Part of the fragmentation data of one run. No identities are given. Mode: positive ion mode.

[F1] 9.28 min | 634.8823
(226.954) 1000, (222.884) 529, (158.965) 413, (362.936) 277, (438.509) 210, (529.343) 195, (164.927) 185, (308.907) 185, (277.140) 179, (293.200) 176, (632.287) 161, (142.942) 158, (499.318) 158, (216.923) 155, (545.268) 152, (294.954) 140, (389.203) 140, (510.565) 137, (227.956) 134, (392.855) 134, (360.234) 131, (581.255) 131, (180.900) 128, (237.224) 125, (571.869) 125, (632.332) 125, (576.352) 122, (217.956) 115

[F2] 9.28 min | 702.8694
(362.929) 1000, (430.918) 795, (226.953) 424, (184.074) 320, (498.909) 230, (418.894) 223, (660.301) 223, (614.320) 208, (104.105) 201, (294.937) 201, (381.305) 201, (270.989) 193, (612.299) 193, (290.107) 190, (564.644) 186, (556.844) 178, (592.822) 178, (687.614) 178, (542.334) 175, (337.115) 167, (563.557) 167, (365.146) 164, (431.920) 164, (682.567) 164, (392.303) 160, (438.506) 160, (598.413) 160, (594.840) 152

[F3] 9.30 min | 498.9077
(158.966) 1000, (226.954) 801, (90.976) 268, (227.955) 265, (319.892) 170, (381.305) 164, (131.083) 161, (177.084) 161, (148.005) 153, (496.334) 150, (344.145) 147, (244.264) 144, (200.954) 141, (341.231) 138, (235.016) 135, (286.121) 127, (495.829) 127, (314.865) 112, (228.960) 109, (261.124) 107, (300.894) 107, (197.077) 101, (183.067) 92, (377.293) 92, (486.786) 92, (300.104) 69, (301.868) 69, (338.856) 69

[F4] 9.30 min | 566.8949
(226.952) 1000, (158.966) 172, (417.343) 98, (227.961) 95, (362.856) 95, (158.912) 93, (300.835) 93, (164.920) 90, (184.124) 90, (362.944) 90, (437.133) 90, (140.958) 84, (415.244) 84, (564.608) 83, (294.944) 79, (255.120) 76, (414.332) 76, (159.099) 74, (335.221) 70, (565.339) 67, (345.246) 65, (184.061) 63, (357.900) 60, (446.823) 60, (430.860) 58, (565.126) 54, (339.186) 51, (390.858) 49

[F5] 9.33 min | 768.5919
(184.075) 1000, (226.955) 188, (768.599) 168, (709.514) 144, (294.942) 123, (441.304) 106, (711.531) 100, (227.955) 91, (626.525) 82, (627.537) 82, (264.266) 80, (480.784) 80, (182.021) 78, (362.932) 78, (109.100) 74, (158.958) 69, (710.522) 68, (267.271) 65, (625.579) 64, (631.546) 64, (185.080) 61, (605.552) 61, (669.083) 61, (142.940) 60, (432.001) 60, (563.555) 60, (377.897) 59, (707.537) 59

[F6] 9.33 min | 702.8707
(226.952) 1000, (294.944) 254, (339.298) 232, (362.933) 211, (184.072) 197, (145.030) 143, (237.123) 143, (283.284) 127, (615.781) 127, (519.812) 123, (380.885) 116, (512.280) 114, (482.356) 112, (158.967) 110, (430.912) 110, (555.385) 110, (339.274) 107, (519.050) 105, (550.835) 105, (397.262) 103, (161.126) 101, (181.082) 101, (146.980) 99, (438.507) 96, (605.537) 94, (200.951) 92, (313.288) 92, (508.849) 92

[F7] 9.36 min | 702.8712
(226.954) 1000, (362.925) 498, (184.077) 413, (228.957) 388, (264.272) 384, (339.292) 295, (639.473) 281, (139.065) 221, (553.271) 221, (158.966) 214, (282.283) 192, (563.523) 192, (283.284) 185, (359.177) 185, (362.978) 185, (254.996) 182, (644.455) 182, (266.292) 178, (362.333) 178, (432.261) 174, (343.024) 171, (288.936) 167, (383.894) 167, (223.086) 164, (340.287) 164, (656.582) 160, (433.354) 157, (522.524) 157

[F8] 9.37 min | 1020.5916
(884.617) 1000, (885.624) 862, (886.634) 353, (238.126) 178, (793.733) 143, (351.203) 140, (531.268) 133, (819.598) 133, (608.887) 126, (683.331) 115, (889.769) 112, (757.596) 107, (884.783) 107, (974.606) 105, (907.617) 100, (1020.596) 100, (551.410) 98, (906.607) 96, (994.479) 96, (540.892) 91, (740.623) 91, (818.597) 89, (820.555) 89, (884.718) 89, (952.573) 89, (974.563) 89, (996.577) 89, (485.355) 84

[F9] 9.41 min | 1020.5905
(884.616) 1000, (885.617) 281, (886.613) 214, (887.648) 131, (638.864) 106, (430.909) 105, (1001.093) 98, (404.922) 94, (872.671) 92, (884.801) 92, (444.881) 87, (974.789) 85, (566.892) 82, (940.255) 82, (1017.671) 82, (770.756) 78, (787.678) 77, (836.561) 75, (579.433) 73, (884.191) 73, (974.590) 73, (818.641) 71, (884.919) 70, (915.708) 70, (885.304) 68, (1016.586) 68, (161.095) 61, (376.965) 61

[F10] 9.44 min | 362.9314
(316.105) 1000, (253.121) 983, (361.345) 983, (158.966) 947, (90.976) 842, (361.232) 614, (226.961) 544, (300.897) 544, (362.928) 281

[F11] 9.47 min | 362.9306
(158.965) 1000, (226.954) 631, (361.178) 397, (360.279) 202, (84.896) 195, (163.145) 192, (305.256) 178, (228.957) 171, (293.122) 171, (361.239) 171, (159.099) 153, (346.205) 136, (158.991) 125, (230.054) 125, (291.108) 118, (295.071) 101, (300.880) 94, (160.019) 84

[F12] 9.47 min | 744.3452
(184.074) 1000, (742.575) 488, (472.903) 353, (603.542) 326, (741.538) 259, (605.559) 256, (197.077) 227, (265.967) 217, (404.925) 217, (744.351) 206, (608.894) 204, (540.895) 196, (606.569) 175, (177.119) 170, (158.971) 167, (665.783) 165, (674.489) 162, (226.955) 159, (406.959) 159, (474.952) 157, (673.131) 154, (604.547) 151, (201.965) 146, (473.892) 138, (336.936) 136, (401.928) 136, (270.970) 133, (606.311) 133

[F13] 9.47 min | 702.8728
(226.954) 1000, (362.927) 519, (158.966) 240, (339.296) 212, (640.449) 171, (100.020) 169, (516.466) 167, (514.499) 150, (641.454) 148, (155.177) 136, (430.923) 133, (515.473) 133, (110.036) 129, (203.107) 126, (499.807) 126, (184.075) 124, (671.474) 124, (162.059) 119, (294.944) 117, (659.282) 117, (279.272) 112, (430.951) 112, (563.576) 107, (578.791) 107, (155.011) 105, (445.326) 105, (549.808) 105, (639.468) 105

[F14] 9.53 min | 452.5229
(452.520) 1000, (256.307) 106, (392.852) 74, (378.419) 67, (242.910) 65, (385.185) 61, (149.094) 58, (450.275) 53, (302.134) 50, (226.266) 48, (424.817) 46, (262.903) 38, (322.871) 38, (382.289) 38, (450.110) 38, (228.280) 36, (414.279) 33, (450.870) 27, (447.130) 24

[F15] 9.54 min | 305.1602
(305.163) 1000, (91.052) 378, (213.237) 198, (212.250) 84, (67.045) 25

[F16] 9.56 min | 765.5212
(697.534) 1000, (184.074) 701, (638.456) 426, (698.529) 333, (354.913) 255, (164.010) 247, (563.548) 247, (226.956) 205, (700.565) 179, (587.268) 171, (228.042) 161, (186.077) 156, (185.079) 153, (367.248) 146, (361.292) 143, (661.348) 140, (514.478) 138, (627.581) 138, (158.972) 135, (707.526) 132, (390.327) 130, (186.138) 127, (603.531) 127, (585.528) 125, (627.516) 125, (241.025) 122, (346.130) 122, (472.909) 122

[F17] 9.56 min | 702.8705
(226.953) 1000, (362.927) 396, (158.964) 192, (184.072) 155, (272.265) 130, (701.306) 130, (151.076) 125, (700.870) 125, (140.953) 121, (269.154) 121, (430.913) 121, (495.151) 121, (341.941) 117, (170.076) 113, (228.963) 113, (296.992) 113, (592.285) 113, (263.229) 111, (659.267) 111, (135.007) 109, (413.267) 106, (516.481) 106, (227.030) 104, (305.169) 100, (341.301) 100, (432.899) 96, (279.272) 94, (338.285) 94

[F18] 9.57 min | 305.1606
(91.054) 1000, (235.120) 554, (290.189) 491, (92.060) 447, (193.118) 411, (274.150) 375, (212.247) 366, (261.134) 366, (203.794) 54

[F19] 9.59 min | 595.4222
(595.421) 1000, (104.109) 544, (423.270) 484, (451.301) 370, (593.472) 299, (452.320) 281, (366.917) 246, (339.245) 217, (268.936) 206, (592.856) 203, (201.152) 196, (394.842) 196, (252.887) 192, (557.789) 182, (140.149) 164, (145.997) 164, (229.180) 164, (429.312) 157, (420.859) 149, (591.491) 149, (142.936) 146, (284.266) 146, (200.946) 142, (342.906) 142, (452.825) 142, (106.951) 139, (453.995) 135, (330.888) 132

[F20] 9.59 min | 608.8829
(200.955) 1000, (336.933) 555, (226.952) 307, (580.799) 283, (546.486) 272, (268.965) 228, (197.986) 224, (283.259) 209, (214.969) 205, (265.967) 205, (135.007) 201, (605.431) 201, (607.318) 201, (158.973) 193, (201.838) 193, (240.917) 193, (476.495) 193, (343.175) 189, (167.066) 181, (270.985) 177, (606.437) 173, (402.272) 165, (590.649) 161, (460.818) 157, (576.385) 157, (203.132) 150, (500.822) 138, (459.848) 126

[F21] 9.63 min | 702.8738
(226.954) 1000, (362.932) 292, (184.074) 277, (294.942) 180, (339.280) 141, (158.967) 130, (279.272) 115, (343.175) 115, (515.876) 111, (486.952) 109, (129.990) 105, (699.503) 101, (127.041) 99, (340.316) 99, (456.825) 99, (556.807) 99, (364.268) 96, (325.186) 92, (639.443) 92, (640.480) 92, (614.463) 90, (132.986) 86, (336.931) 84, (478.544) 84, (486.290) 84, (496.316) 82, (699.996) 82, (90.979) 80

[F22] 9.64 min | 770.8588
(184.075) 1000, (226.954) 431, (430.922) 193, (362.933) 153, (164.010) 141, (294.946) 123, (768.590) 116, (711.521) 114, (563.555) 97, (185.138) 91, (363.937) 89, (699.559) 88, (387.301) 86, (450.837) 86, (158.964) 84, (185.079) 82, (264.275) 82, (441.258) 82, (632.742) 81, (228.957) 80, (509.392) 80, (374.361) 78, (654.258) 78, (566.551) 77, (614.779) 77, (162.942) 74, (587.530) 74, (616.784) 74

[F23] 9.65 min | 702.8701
(226.954) 1000, (158.965) 279, (362.933) 230, (339.291) 225, (184.074) 213, (363.941) 175, (127.050) 145, (430.915) 134, (294.939) 121, (345.246) 116, (235.132) 114, (240.929) 105, (504.933) 104, (699.411) 102, (164.006) 100, (128.959) 98, (546.802) 98, (300.259) 95, (338.281) 93, (512.289) 91, (227.950) 89, (589.430) 89, (660.018) 89, (563.523) 84, (129.992) 82, (413.283) 82, (209.043) 80, (275.156) 80

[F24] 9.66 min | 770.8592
(184.075) 1000, (226.953) 408, (362.933) 251, (768.588) 176, (185.074) 122, (158.967) 119, (709.524) 114, (731.514) 103, (164.010) 100, (710.516) 98, (633.521) 91, (627.518) 89, (269.128) 87, (150.124) 78, (767.580) 78, (430.924) 73, (640.455) 73, (339.281) 72, (366.029) 72, (129.985) 70, (120.969) 69, (711.526) 67, (363.934) 66, (90.977) 62, (200.951) 62, (639.488) 62, (728.858) 62, (428.904) 61

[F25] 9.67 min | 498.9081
(158.966) 1000, (226.954) 839, (159.966) 319, (294.943) 198, (273.172) 195, (431.273) 186, (119.085) 183, (90.978) 164, (392.205) 164, (111.042) 158, (137.089) 158, (293.132) 155, (383.212) 149, (173.129) 146, (227.958) 146, (295.160) 146, (195.101) 142, (237.117) 142, (430.839) 142, (497.383) 142, (496.303) 139, (347.112) 136, (362.936) 136, (200.957) 130, (295.013) 130, (496.844) 130, (162.947) 127, (228.957) 124

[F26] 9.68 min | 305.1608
(212.235) 1000, (262.164) 918, (276.167) 770, (91.055) 557, (275.064) 459

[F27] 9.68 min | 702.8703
(226.956) 1000, (362.927) 440, (339.296) 321, (294.944) 279, (184.073) 274, (699.500) 213, (516.469) 211, (264.240) 129, (310.915) 129, (369.261) 129, (430.924) 129, (561.536) 129, (364.260) 124, (644.450) 124, (185.070) 122, (227.955) 122, (521.779) 122, (603.448) 122, (150.102) 119, (520.266) 119, (228.954) 115, (413.029) 115, (677.289) 115, (135.006) 112, (158.966) 112, (678.786) 112, (329.246) 110, (338.278) 108

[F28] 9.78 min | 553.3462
(497.286) 1000, (498.288) 306, (492.553) 185, (158.968) 180, (551.367) 164, (277.140) 145, (311.297) 145, (307.154) 143, (553.346) 143, (283.263) 138, (298.320) 138, (378.888) 138, (235.101) 135, (436.850) 135, (441.225) 135, (329.203) 133, (402.859) 131, (350.171) 126, (465.241) 126, (348.980) 124, (254.281) 117, (271.285) 117, (337.155) 117, (270.282) 115, (551.630) 115, (248.243) 112, (226.954) 110, (442.253) 110

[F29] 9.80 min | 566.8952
(226.954) 1000, (158.964) 641, (195.098) 106, (390.857) 101, (565.352) 96, (480.806) 93, (506.445) 93, (564.443) 93, (159.969) 91, (253.134) 91, (407.321) 91, (536.261) 91, (161.015) 84, (298.881) 83, (206.917) 78, (432.381) 75, (459.840) 71, (227.955) 68, (322.878) 68, (343.230) 66, (431.930) 66, (279.282) 65, (565.315) 65, (312.880) 63, (547.384) 63, (564.400) 61, (529.797) 60, (466.547) 56

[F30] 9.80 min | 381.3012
(315.214) 1000, (237.121) 357, (340.362) 330, (107.089) 319, (130.974) 313, (321.168) 297, (181.055) 275, (240.935) 269, (307.217) 269, (342.233) 269, (173.045) 264, (273.162) 253, (193.097) 247, (130.121) 236, (231.121) 236, (108.949) 225, (216.176) 214, (259.147) 203, (335.177) 203, (238.867) 192, (309.149) 159, (316.223) 159, (286.162) 148, (315.967) 148, (314.293) 143, (175.033) 132, (203.141) 99

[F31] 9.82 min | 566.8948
(226.954) 1000, (158.965) 567, (238.126) 122, (228.963) 117, (309.142) 109, (221.043) 100, (565.136) 98, (390.858) 96, (505.316) 96, (433.185) 94, (227.959) 91, (324.884) 91, (294.941) 89, (387.164) 87, (50.994) 85, (197.088) 85, (123.042) 80, (565.372) 80, (278.916) 78, (293.040) 78, (311.301) 78, (531.530) 72, (368.882) 67, (465.044) 67, (345.853) 65, (397.468) 63, (428.138) 63, (520.806) 63

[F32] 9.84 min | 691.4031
(691.403) 1000, (226.954) 171, (466.540) 144, (352.896) 129, (158.965) 114, (487.212) 100, (184.080) 90, (422.875) 87, (213.981) 83, (243.130) 81, (467.528) 81, (356.974) 79, (435.337) 79, (200.959) 77, (216.929) 76, (130.153) 74, (689.180) 70, (688.402) 69, (243.944) 67, (323.168) 67, (384.385) 67, (227.961) 64, (485.360) 64, (430.916) 63, (483.222) 63, (502.891) 63, (688.919) 63, (350.186) 61

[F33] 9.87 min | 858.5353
(722.559) 1000, (723.559) 415, (466.540) 230, (467.551) 119, (184.077) 116, (193.116) 113, (446.883) 107, (467.524) 104, (724.568) 98, (430.920) 97, (717.554) 94, (717.778) 92, (681.251) 91, (769.464) 89, (792.528) 85, (270.979) 84, (200.948) 81, (534.866) 81, (185.078) 78, (474.937) 76, (543.484) 76, (216.926) 75, (388.882) 75, (517.917) 75, (681.771) 75, (856.637) 75, (548.791) 73, (632.757) 73

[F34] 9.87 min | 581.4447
(581.445) 1000, (226.952) 223, (300.890) 105, (536.592) 99, (239.972) 97, (202.228) 96, (311.024) 96, (319.255) 94, (553.473) 94, (312.908) 89, (299.236) 86, (318.023) 86, (420.855) 86, (270.979) 85, (376.887) 85, (279.195) 83, (537.603) 80, (578.667) 78, (315.133) 75, (129.990) 74, (297.156) 74, (579.366) 74, (158.963) 72, (450.803) 72, (579.758) 71, (294.934) 69, (262.904) 68, (284.269) 68

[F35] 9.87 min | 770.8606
(184.076) 1000, (226.951) 735, (362.935) 326, (158.963) 225, (98.988) 172, (710.529) 167, (363.928) 153, (164.005) 151, (634.911) 151, (351.248) 141, (768.845) 141, (145.995) 136, (200.948) 136, (430.920) 136, (283.944) 130, (120.082) 122, (294.937) 120, (231.157) 118, (185.084) 116, (150.131) 114, (367.244) 112, (725.504) 112, (129.987) 109, (134.999) 109, (364.933) 107, (708.496) 107, (498.882) 105, (334.311) 103

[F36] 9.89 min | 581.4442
(581.444) 1000, (398.876) 139, (536.584) 72, (243.939) 67, (158.966) 65, (334.853) 64, (380.881) 63, (559.783) 63, (579.353) 57, (578.920) 49, (175.957) 47, (420.880) 46, (537.592) 46, (579.399) 45, (376.903) 44, (172.117) 43, (522.820) 41, (226.949) 40, (312.878) 40, (240.920) 39, (382.849) 38, (237.985) 38, (309.993) 38, (242.926) 37, (469.359) 37, (578.657) 37, (230.927) 34, (452.821) 34

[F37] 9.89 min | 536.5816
(536.582) 1000, (284.295) 137, (129.987) 97, (470.277) 83, (298.915) 77, (534.383) 75, (301.229) 73, (490.362) 73, (158.964) 71, (230.930) 70, (239.153) 70, (237.117) 69, (419.264) 67, (479.367) 63, (266.981) 62, (469.352) 62, (286.896) 61, (322.206) 61, (334.929) 61, (523.662) 61, (401.295) 59, (197.980) 58, (198.956) 51, (352.932) 51, (237.230) 48, (533.376) 48, (129.844) 47, (264.263) 47

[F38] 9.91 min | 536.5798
(536.580) 1000, (470.378) 107, (252.273) 88, (230.941) 84, (158.963) 83, (282.313) 83, (497.328) 79, (107.966) 78, (457.410) 74, (330.917) 73, (249.172) 71, (469.377) 68, (197.975) 66, (533.587) 66, (246.915) 65, (353.938) 65, (469.346) 57, (281.054) 56, (534.346) 55, (284.304) 51, (389.148) 49, (459.089) 48, (474.386) 48, (533.431) 45, (240.926) 43, (410.839) 43, (254.306) 36, (200.951) 23

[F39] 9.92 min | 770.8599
(226.951) 1000, (184.076) 947, (362.928) 628, (430.916) 291, (623.286) 186, (185.105) 172, (768.586) 168, (631.561) 151, (498.915) 141, (564.578) 119, (158.971) 117, (198.140) 115, (252.276) 111, (146.988) 109, (244.965) 109, (498.890) 109, (709.524) 109, (129.990) 107, (365.268) 105, (548.828) 105, (362.978) 103, (236.146) 101, (518.869) 99, (628.554) 99, (110.107) 97, (227.958) 97, (325.275) 97, (185.078) 95

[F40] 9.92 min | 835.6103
(835.608) 1000, (226.954) 936, (430.917) 626, (651.532) 545, (775.521) 502, (361.274) 386, (747.494) 369, (770.606) 365, (616.814) 356, (776.537) 356, (362.927) 348, (652.550) 339, (747.518) 335, (766.584) 313, (832.545) 305, (498.904) 292, (184.074) 283, (514.905) 283, (437.899) 275, (809.555) 271, (651.542) 266, (146.985) 253, (722.981) 253, (270.966) 249, (279.125) 249, (469.344) 249, (147.120) 245, (748.501) 245

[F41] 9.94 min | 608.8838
(200.956) 1000, (158.968) 318, (265.981) 226, (268.951) 213, (135.005) 198, (270.050) 198, (282.321) 198, (137.061) 194, (606.909) 191, (268.303) 185, (469.501) 185, (197.969) 182, (281.254) 182, (606.733) 182, (406.835) 175, (280.134) 172, (336.929) 172, (436.218) 169, (605.450) 166, (532.787) 162, (606.443) 162, (471.383) 159, (226.958) 143, (356.876) 143, (475.137) 140, (605.431) 137, (404.911) 134, (217.105) 131

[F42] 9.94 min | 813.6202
(184.076) 1000, (207.999) 472, (185.078) 194, (336.925) 160, (810.606) 136, (809.592) 119, (750.533) 96, (741.573) 88, (472.892) 85, (605.551) 85, (751.514) 79, (757.525) 77, (404.924) 75, (627.547) 74, (746.588) 71, (812.071) 70, (136.112) 69, (604.529) 69, (606.532) 69, (626.517) 69, (200.957) 66, (562.843) 64, (451.885) 63, (746.524) 63, (97.102) 62, (146.983) 60, (541.181) 60, (289.247) 59

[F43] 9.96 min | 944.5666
(808.593) 1000, (226.955) 871, (809.597) 585, (806.585) 440, (566.897) 357, (265.964) 337, (762.815) 326, (216.923) 311, (730.783) 311, (146.985) 301, (805.675) 290, (541.412) 275, (807.620) 270, (278.132) 264, (498.903) 254, (740.564) 254, (876.568) 244, (648.772) 238, (430.916) 228, (623.514) 228, (670.072) 228, (711.872) 228, (805.455) 228, (810.589) 228, (542.594) 223, (814.614) 223, (875.619) 223, (877.593) 223

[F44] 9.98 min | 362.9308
(158.966) 1000, (227.045) 189, (159.850) 185, (349.162) 185, (307.164) 181, (242.018) 178, (361.180) 178, (232.069) 174, (227.910) 162, (90.974) 158, (186.138) 155, (226.755) 151, (226.950) 124, (226.791) 100, (228.231) 77

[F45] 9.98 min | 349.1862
(349.185) 1000, (289.139) 584, (225.079) 531, (305.155) 504, (347.205) 504, (142.928) 389, (212.076) 381, (230.053) 354, (164.937) 319, (235.123) 301, (237.111) 159, (237.261) 124

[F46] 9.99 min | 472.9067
(200.953) 1000, (471.343) 394, (135.005) 306, (428.241) 182, (177.050) 170, (158.966) 161, (150.126) 151, (196.003) 136, (226.949) 136, (452.287) 136, (265.971) 124, (136.109) 115, (469.535) 106, (470.303) 103, (370.896) 97, (470.480) 97, (140.958) 82, (270.993) 73

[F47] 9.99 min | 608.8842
(200.955) 1000, (270.979) 161, (310.322) 156, (226.954) 152, (158.968) 139, (135.003) 121, (271.091) 120, (132.986) 118, (251.108) 118, (201.954) 114, (305.148) 108, (606.365) 108, (167.004) 104, (407.856) 104, (606.436) 104, (139.109) 102, (425.215) 99, (590.629) 99, (388.858) 97, (435.262) 97, (455.790) 97, (267.131) 95, (283.260) 91, (174.954) 87, (337.948) 87, (420.859) 87, (459.213) 87, (327.332) 85

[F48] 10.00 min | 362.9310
(158.966) 1000, (226.953) 570, (90.975) 419, (227.964) 349, (262.209) 343, (137.056) 337, (240.052) 326, (231.063) 320, (361.213) 302, (164.131) 262, (230.066) 262, (332.203) 204, (186.122) 174

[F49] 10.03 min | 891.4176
(226.955) 1000, (891.408) 556, (797.522) 477, (808.582) 451, (366.147) 412, (104.111) 379, (296.995) 373, (780.283) 359, (822.689) 346, (889.596) 346, (134.997) 340, (251.132) 340, (430.908) 340, (509.365) 340, (608.906) 340, (777.917) 340, (738.835) 333, (836.757) 333, (498.905) 327, (796.707) 327, (158.958) 314, (753.286) 314, (823.527) 314, (623.460) 307, (795.786) 307, (824.551) 307, (887.608) 301, (514.891) 294

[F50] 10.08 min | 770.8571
(226.955) 1000, (184.074) 523, (362.928) 275, (430.922) 112, (158.963) 111, (150.131) 91, (605.513) 84, (709.524) 81, (731.517) 81, (259.137) 78, (363.933) 77, (432.940) 73, (680.234) 73, (185.080) 70, (146.985) 69, (768.586) 69, (768.600) 69, (625.250) 67, (507.835) 63, (227.952) 62, (395.265) 62, (551.807) 61, (630.566) 61, (511.208) 60, (629.569) 60, (647.257) 60, (390.319) 56, (504.450) 56

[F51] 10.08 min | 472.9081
(135.004) 1000, (200.954) 808, (129.986) 520, (471.335) 496, (425.243) 464, (312.874) 448, (158.966) 432, (195.062) 408, (312.823) 408, (403.298) 368, (417.311) 368, (226.955) 360, (470.555) 360, (471.370) 360, (132.991) 344, (198.976) 344, (201.955) 344, (193.082) 336, (420.847) 312, (349.166) 304, (261.150) 296, (399.880) 296, (119.096) 272, (209.087) 248, (139.145) 240, (249.160) 216, (431.356) 192, (142.860) 128

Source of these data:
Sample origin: Homo sapiens
Instrument: maXis
Method: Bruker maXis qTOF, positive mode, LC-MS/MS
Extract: ethyl acetate then methanol
Material: sputum
Clinical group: cystic fibrosis
Title: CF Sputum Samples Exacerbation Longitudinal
